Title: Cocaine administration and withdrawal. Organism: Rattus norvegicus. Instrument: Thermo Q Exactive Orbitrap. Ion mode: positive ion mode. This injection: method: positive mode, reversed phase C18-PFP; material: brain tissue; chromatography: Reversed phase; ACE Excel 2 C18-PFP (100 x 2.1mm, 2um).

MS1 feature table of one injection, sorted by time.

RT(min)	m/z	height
2.75	697.0	3.3e4
2.75	693.0	3.2e4
2.75	990.5	2.9e4
2.75	719.1	2.6e4
2.75	573.7	2.6e4
2.75	667.3	2.4e4
2.75	895.0	2.2e4
2.76	457.3	5.5e4
2.76	672.3	5.0e4
2.76	824.2	4.6e4
2.76	766.0	3.1e4
2.76	558.3	2.8e4
2.76	708.2	2.8e4
2.76	696.6	2.8e4
2.76	347.4	2.2e4
2.77	184.0	5.3e4
2.77	152.2	4.7e4
2.77	672.9	4.2e4
2.77	339.3	4.0e4
2.77	677.7	3.8e4
2.77	537.3	2.8e4
2.77	692.6	2.7e4
2.77	618.4	8.0e4
2.77	655.1	5.5e4
2.77	396.8	4.9e4
2.77	989.6	4.3e4
2.77	148.2	4.0e4
2.77	840.7	3.7e4
2.77	652.9	3.2e4
2.77	561.0	3.2e4
2.77	543.4	2.7e4
2.77	650.6	2.4e4
2.77	516.8	2.4e4
2.77	504.7	2.4e4
2.77	555.5	2.2e4
2.78	373.1	1.0e5
2.78	495.1	6.3e4
2.78	964.3	3.8e4
2.78	302.3	3.2e4
2.78	239.2	2.7e4
